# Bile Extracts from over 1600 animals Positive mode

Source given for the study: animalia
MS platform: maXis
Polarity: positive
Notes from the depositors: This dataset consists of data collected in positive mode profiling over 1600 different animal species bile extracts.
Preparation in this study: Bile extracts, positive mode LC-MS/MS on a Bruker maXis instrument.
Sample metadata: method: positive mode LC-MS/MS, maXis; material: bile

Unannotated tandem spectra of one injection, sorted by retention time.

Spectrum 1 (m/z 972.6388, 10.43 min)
BEGIN PEAKS
[149.024, 2]
[158.969, 2]
[191.059, 2]
[226.950, 6]
[259.134, 2]
[298.025, 2]
[362.935, 2]
[417.035, 2]
[836.518, 9]
[836.659, 100]
[837.561, 6]
[837.663, 45]
[838.460, 2]
[838.511, 2]
[838.650, 13]
[839.692, 4]
[840.670, 3]
[841.644, 3]
[907.789, 3]
END PEAKS

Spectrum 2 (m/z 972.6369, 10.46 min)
BEGIN PEAKS
[158.967, 4]
[226.940, 6]
[337.976, 3]
[362.930, 3]
[430.868, 3]
[462.869, 3]
[769.470, 3]
[779.624, 2]
[809.543, 3]
[822.657, 4]
[836.414, 3]
[836.661, 100]
[837.247, 2]
[837.555, 7]
[837.661, 56]
[838.504, 4]
[838.562, 4]
[838.646, 13]
[839.611, 3]
[839.693, 4]
[840.655, 6]
END PEAKS

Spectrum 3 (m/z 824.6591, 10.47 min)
BEGIN PEAKS
[156.988, 4]
[158.960, 9]
[162.046, 4]
[184.070, 4]
[226.955, 10]
[264.252, 4]
[279.111, 4]
[345.222, 5]
[617.640, 4]
[822.443, 7]
[822.578, 37]
[822.643, 100]
[824.664, 87]
END PEAKS

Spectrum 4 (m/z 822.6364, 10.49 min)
BEGIN PEAKS
[158.963, 6]
[192.005, 9]
[685.418, 4]
[820.657, 18]
[822.636, 100]
END PEAKS

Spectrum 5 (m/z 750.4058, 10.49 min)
BEGIN PEAKS
[120.973, 4]
[158.968, 8]
[216.913, 7]
[218.928, 4]
[226.951, 7]
[242.959, 4]
[270.982, 5]
[339.035, 4]
[616.495, 5]
[616.537, 9]
[616.565, 10]
[617.535, 6]
[654.323, 4]
[678.585, 6]
[679.619, 4]
[681.579, 4]
[709.188, 6]
[709.214, 7]
[709.371, 100]
[710.230, 7]
[710.291, 13]
[710.386, 57]
[711.225, 6]
[711.378, 65]
[712.343, 15]
[712.385, 22]
[713.389, 5]
[748.718, 4]
[750.410, 7]
END PEAKS

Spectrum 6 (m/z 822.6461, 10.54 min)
BEGIN PEAKS
[158.892, 5]
[158.968, 14]
[216.921, 7]
[226.952, 29]
[616.566, 5]
[617.570, 5]
[685.428, 8]
[820.550, 5]
[820.662, 30]
[822.647, 100]
END PEAKS

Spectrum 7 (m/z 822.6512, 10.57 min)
BEGIN PEAKS
[158.972, 11]
[184.080, 7]
[198.972, 6]
[215.020, 6]
[216.102, 5]
[216.929, 8]
[226.955, 14]
[276.984, 5]
[616.491, 5]
[616.576, 9]
[617.571, 5]
[683.569, 4]
[817.471, 5]
[820.465, 7]
[820.550, 9]
[820.654, 54]
[822.648, 100]
END PEAKS

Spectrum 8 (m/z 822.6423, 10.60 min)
BEGIN PEAKS
[116.979, 5]
[136.009, 5]
[158.968, 13]
[193.003, 5]
[216.919, 5]
[226.951, 13]
[587.536, 6]
[616.564, 15]
[617.567, 7]
[623.010, 6]
[820.527, 5]
[820.661, 49]
[822.651, 100]
END PEAKS

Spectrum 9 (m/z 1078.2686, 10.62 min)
BEGIN PEAKS
[171.057, 5]
[223.067, 12]
[226.953, 13]
[239.066, 7]
[241.096, 5]
[285.014, 8]
[286.006, 6]
[294.930, 6]
[297.088, 9]
[298.082, 5]
[299.045, 16]
[301.062, 11]
[354.986, 5]
[355.062, 16]
[356.069, 15]
[357.055, 18]
[358.073, 12]
[358.962, 7]
[359.028, 16]
[360.005, 8]
[361.017, 8]
[362.032, 8]
[371.097, 17]
[372.098, 17]
[373.086, 18]
[374.066, 5]
[374.100, 6]
[417.043, 5]
[429.064, 8]
[429.103, 7]
[430.092, 11]
[431.096, 10]
[432.086, 6]
[446.113, 10]
[447.112, 9]
[1078.266, 100]
END PEAKS

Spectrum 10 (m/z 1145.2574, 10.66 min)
BEGIN PEAKS
[211.014, 10]
[371.099, 7]
[430.912, 6]
[467.085, 18]
[468.102, 10]
[507.047, 9]
[507.087, 9]
[507.115, 8]
[508.089, 6]
[541.119, 100]
[542.121, 30]
[543.112, 40]
[544.089, 6]
[544.130, 8]
[545.101, 8]
[581.037, 10]
[581.073, 16]
[581.111, 23]
[582.105, 19]
[583.110, 9]
[584.103, 7]
[615.131, 46]
[616.143, 25]
[617.143, 32]
[655.132, 8]
[838.667, 7]
[868.702, 7]
[869.716, 6]
[1077.272, 33]
[1078.259, 28]
[1079.268, 41]
[1080.187, 7]
[1080.257, 16]
[1081.182, 6]
[1081.261, 11]
[1099.280, 6]
END PEAKS

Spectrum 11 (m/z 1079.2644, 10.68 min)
BEGIN PEAKS
[224.065, 4]
[226.955, 8]
[240.090, 4]
[272.995, 3]
[299.056, 9]
[300.064, 3]
[301.060, 5]
[302.060, 4]
[355.062, 16]
[356.051, 9]
[357.068, 16]
[358.072, 7]
[359.021, 7]
[360.020, 7]
[360.989, 4]
[361.029, 12]
[361.986, 3]
[371.107, 4]
[372.077, 4]
[372.099, 4]
[373.096, 11]
[374.065, 5]
[374.090, 7]
[430.090, 5]
[430.914, 4]
[431.089, 7]
[432.098, 7]
[447.127, 5]
[572.843, 3]
[752.497, 3]
[808.576, 8]
[882.748, 3]
[1077.041, 9]
[1077.135, 9]
[1077.269, 100]
[1079.254, 78]
END PEAKS

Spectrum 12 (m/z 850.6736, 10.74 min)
BEGIN PEAKS
[135.007, 6]
[158.969, 8]
[226.957, 5]
[343.220, 4]
[355.050, 5]
[578.059, 4]
[616.549, 4]
[649.362, 4]
[850.671, 100]
END PEAKS

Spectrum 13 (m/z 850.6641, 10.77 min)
BEGIN PEAKS
[175.031, 3]
[226.925, 4]
[226.956, 3]
[227.968, 3]
[378.862, 2]
[378.976, 2]
[549.447, 2]
[587.540, 2]
[596.896, 2]
[782.549, 2]
[850.669, 100]
END PEAKS

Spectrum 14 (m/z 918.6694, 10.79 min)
BEGIN PEAKS
[158.971, 4]
[205.085, 4]
[226.950, 6]
[228.063, 4]
[508.027, 5]
[649.316, 4]
[686.621, 4]
[787.451, 4]
[850.425, 6]
[850.505, 7]
[850.664, 100]
[851.572, 6]
[851.687, 41]
[852.524, 4]
[852.601, 6]
[852.673, 23]
[853.526, 4]
[853.652, 11]
END PEAKS

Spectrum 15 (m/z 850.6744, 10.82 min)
BEGIN PEAKS
[175.964, 1]
[226.955, 1]
[451.150, 1]
[515.012, 1]
[517.423, 1]
[649.031, 1]
[670.618, 1]
[689.645, 1]
[848.646, 1]
[850.676, 100]
END PEAKS

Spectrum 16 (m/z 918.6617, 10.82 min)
BEGIN PEAKS
[216.926, 3]
[226.945, 5]
[235.060, 2]
[329.993, 3]
[351.000, 2]
[550.620, 2]
[850.489, 6]
[850.668, 100]
[851.677, 53]
[852.616, 5]
[852.678, 20]
[853.667, 5]
[872.568, 2]
[872.672, 3]
[873.661, 4]
END PEAKS

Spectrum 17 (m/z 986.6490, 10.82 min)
BEGIN PEAKS
[167.034, 3]
[168.032, 3]
[223.092, 3]
[226.950, 9]
[239.100, 6]
[269.020, 3]
[300.064, 5]
[355.071, 4]
[356.065, 4]
[357.075, 7]
[359.029, 7]
[360.037, 5]
[371.122, 5]
[416.043, 4]
[430.093, 4]
[506.105, 3]
[587.032, 3]
[643.976, 3]
[850.451, 3]
[850.672, 100]
[851.558, 6]
[851.681, 32]
[852.620, 7]
[852.676, 13]
[853.700, 6]
END PEAKS

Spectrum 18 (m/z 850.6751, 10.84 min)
BEGIN PEAKS
[146.978, 1]
[158.964, 1]
[225.045, 1]
[226.955, 2]
[252.900, 1]
[277.214, 1]
[301.205, 1]
[354.207, 1]
[484.329, 1]
[610.417, 1]
[670.608, 1]
[848.656, 2]
[850.674, 100]
END PEAKS

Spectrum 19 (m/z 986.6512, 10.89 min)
BEGIN PEAKS
[167.048, 7]
[225.046, 3]
[226.956, 3]
[299.061, 3]
[359.030, 7]
[360.023, 3]
[361.016, 4]
[431.083, 3]
[439.983, 2]
[503.003, 2]
[671.635, 3]
[848.654, 4]
[850.561, 17]
[850.672, 100]
[851.523, 4]
[851.672, 43]
[852.445, 3]
[852.664, 17]
[853.677, 3]
[985.095, 3]
END PEAKS

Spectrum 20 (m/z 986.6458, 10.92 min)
BEGIN PEAKS
[159.975, 3]
[216.929, 3]
[225.043, 4]
[226.948, 3]
[239.110, 3]
[300.069, 3]
[302.068, 3]
[329.126, 3]
[355.079, 4]
[361.023, 3]
[603.523, 3]
[653.516, 3]
[850.478, 5]
[850.674, 100]
[851.685, 53]
[852.686, 21]
[853.700, 5]
[984.712, 3]
END PEAKS

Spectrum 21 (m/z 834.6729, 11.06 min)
BEGIN PEAKS
[158.963, 7]
[226.911, 5]
[226.949, 20]
[292.983, 6]
[294.937, 6]
[327.235, 8]
[630.517, 8]
[651.556, 6]
[778.598, 6]
[834.679, 100]
END PEAKS

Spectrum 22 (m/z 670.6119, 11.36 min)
BEGIN PEAKS
[135.002, 6]
[167.052, 10]
[239.075, 6]
[241.096, 6]
[670.603, 100]
END PEAKS

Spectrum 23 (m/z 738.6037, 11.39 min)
BEGIN PEAKS
[226.946, 8]
[353.180, 4]
[401.029, 4]
[670.537, 15]
[670.615, 100]
[671.492, 5]
[671.622, 56]
[672.618, 19]
[674.582, 10]
[674.628, 7]
[734.781, 4]
[735.466, 5]
END PEAKS

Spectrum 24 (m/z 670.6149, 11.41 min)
BEGIN PEAKS
[259.131, 3]
[670.612, 100]
END PEAKS

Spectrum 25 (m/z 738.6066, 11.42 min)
BEGIN PEAKS
[158.972, 3]
[175.018, 3]
[203.000, 3]
[226.954, 3]
[404.042, 3]
[419.939, 3]
[670.248, 3]
[670.495, 9]
[670.609, 100]
[671.400, 4]
[671.483, 4]
[671.617, 51]
[672.629, 13]
[673.573, 4]
[674.616, 7]
END PEAKS

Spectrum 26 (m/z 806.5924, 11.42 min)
BEGIN PEAKS
[146.981, 5]
[158.969, 7]
[223.062, 5]
[441.188, 6]
[494.227, 6]
[670.425, 8]
[670.487, 17]
[670.609, 100]
[671.603, 51]
[672.584, 7]
[672.614, 9]
[674.599, 12]
[750.520, 9]
END PEAKS

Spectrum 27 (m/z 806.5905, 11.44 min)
BEGIN PEAKS
[146.985, 14]
[203.002, 6]
[226.959, 9]
[466.241, 5]
[603.527, 7]
[625.529, 10]
[670.612, 100]
[671.443, 6]
[671.583, 38]
[672.571, 7]
[672.604, 8]
[674.553, 7]
[674.606, 14]
[685.274, 5]
[724.549, 5]
[750.529, 5]
END PEAKS

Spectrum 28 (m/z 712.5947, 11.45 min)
BEGIN PEAKS
[193.053, 6]
[207.929, 6]
[510.246, 5]
[578.979, 5]
[644.439, 11]
[644.593, 100]
[645.605, 49]
[646.542, 7]
[646.601, 12]
END PEAKS

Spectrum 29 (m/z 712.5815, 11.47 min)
BEGIN PEAKS
[479.253, 4]
[644.409, 6]
[644.596, 100]
[645.509, 9]
[645.594, 48]
[646.590, 19]
[647.603, 4]
[709.176, 4]
END PEAKS

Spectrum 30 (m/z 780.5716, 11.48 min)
BEGIN PEAKS
[139.167, 6]
[226.948, 7]
[244.959, 5]
[271.162, 7]
[302.999, 6]
[437.184, 6]
[559.514, 7]
[644.505, 26]
[644.591, 100]
[645.552, 23]
[645.596, 56]
[646.600, 20]
END PEAKS

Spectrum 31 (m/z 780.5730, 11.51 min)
BEGIN PEAKS
[223.058, 6]
[281.007, 5]
[565.205, 7]
[596.327, 5]
[644.385, 5]
[644.598, 100]
[645.444, 6]
[645.602, 66]
[646.596, 11]
[647.562, 7]
END PEAKS

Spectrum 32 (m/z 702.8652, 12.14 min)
BEGIN PEAKS
[158.929, 3]
[158.970, 32]
[162.057, 3]
[184.077, 8]
[192.914, 3]
[226.870, 2]
[226.953, 100]
[227.957, 4]
[294.943, 11]
[299.018, 3]
[362.932, 5]
END PEAKS

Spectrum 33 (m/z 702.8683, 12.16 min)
BEGIN PEAKS
[158.967, 27]
[184.073, 10]
[193.000, 2]
[225.149, 2]
[226.883, 4]
[226.952, 100]
[227.955, 4]
[228.959, 3]
[243.943, 3]
[260.908, 3]
[294.932, 8]
[348.956, 2]
[362.907, 5]
[363.936, 2]
[430.909, 6]
END PEAKS

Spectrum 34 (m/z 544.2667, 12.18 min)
BEGIN PEAKS
[103.022, 1]
[158.968, 2]
[175.954, 1]
[200.931, 2]
[201.965, 1]
[270.955, 3]
[274.280, 1]
[487.283, 1]
[542.250, 3]
[544.264, 100]
END PEAKS

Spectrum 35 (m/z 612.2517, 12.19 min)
BEGIN PEAKS
[158.959, 3]
[164.927, 2]
[200.953, 16]
[216.896, 4]
[226.953, 6]
[243.942, 3]
[270.971, 4]
[289.892, 3]
[542.238, 4]
[544.172, 12]
[544.262, 100]
[545.196, 8]
[545.278, 26]
[546.170, 3]
[546.278, 6]
END PEAKS

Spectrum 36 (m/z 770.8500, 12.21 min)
BEGIN PEAKS
[158.964, 16]
[184.062, 2]
[226.886, 3]
[226.951, 100]
[227.952, 3]
[294.939, 4]
[362.926, 18]
[430.917, 11]
[498.898, 3]
END PEAKS

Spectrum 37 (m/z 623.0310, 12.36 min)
BEGIN PEAKS
[125.990, 5]
[168.001, 5]
[232.981, 5]
[247.939, 6]
[269.940, 9]
[287.947, 5]
[289.941, 19]
[290.008, 6]
[290.930, 6]
[309.944, 6]
[311.951, 7]
[331.955, 23]
[333.956, 9]
[336.952, 6]
[351.956, 15]
[353.944, 5]
[354.949, 7]
[373.968, 7]
[393.972, 27]
[413.947, 11]
[413.978, 15]
[414.979, 5]
[415.971, 20]
[416.957, 7]
[455.989, 24]
[457.989, 10]
[475.994, 30]
[477.987, 51]
[478.974, 7]
[493.995, 7]
[540.001, 100]
[541.010, 18]
[558.016, 50]
[559.020, 8]
[576.196, 6]
[623.027, 97]
END PEAKS

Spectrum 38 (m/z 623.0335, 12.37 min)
BEGIN PEAKS
[188.015, 4]
[206.974, 5]
[245.944, 4]
[269.917, 3]
[274.938, 7]
[289.946, 4]
[290.933, 7]
[291.934, 7]
[311.945, 4]
[329.938, 3]
[331.957, 9]
[351.965, 10]
[352.023, 3]
[352.952, 4]
[373.945, 5]
[373.967, 5]
[391.964, 4]
[393.968, 31]
[395.963, 3]
[411.984, 5]
[413.973, 16]
[415.975, 15]
[455.986, 24]
[457.990, 8]
[475.992, 27]
[477.988, 36]
[478.993, 5]
[539.839, 3]
[539.883, 3]
[540.004, 100]
[540.948, 4]
[541.004, 12]
[557.981, 18]
[558.023, 31]
[576.206, 5]
[623.033, 77]
END PEAKS

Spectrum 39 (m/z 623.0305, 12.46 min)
BEGIN PEAKS
[248.981, 3]
[287.947, 4]
[289.942, 6]
[290.932, 4]
[291.934, 6]
[309.957, 4]
[311.949, 4]
[329.953, 4]
[331.956, 14]
[333.947, 4]
[349.972, 3]
[351.957, 7]
[352.945, 5]
[353.958, 5]
[393.969, 20]
[395.962, 4]
[413.977, 12]
[415.973, 15]
[455.988, 17]
[457.994, 4]
[475.994, 20]
[477.989, 34]
[478.981, 9]
[540.006, 100]
[541.003, 8]
[558.018, 33]
[623.032, 85]
END PEAKS

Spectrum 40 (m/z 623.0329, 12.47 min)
BEGIN PEAKS
[243.941, 3]
[245.936, 3]
[247.937, 3]
[269.933, 5]
[274.935, 5]
[287.949, 8]
[289.947, 6]
[290.929, 6]
[309.955, 4]
[311.944, 4]
[329.961, 6]
[331.955, 15]
[351.961, 11]
[352.949, 3]
[353.950, 7]
[373.959, 5]
[391.975, 4]
[393.968, 21]
[395.970, 5]
[411.980, 3]
[413.979, 18]
[415.972, 13]
[416.959, 4]
[455.988, 21]
[456.995, 3]
[457.985, 6]
[475.995, 24]
[476.991, 4]
[477.989, 45]
[478.992, 6]
[494.003, 3]
[540.006, 100]
[541.010, 12]
[558.015, 34]
[559.012, 4]
[623.029, 81]
END PEAKS
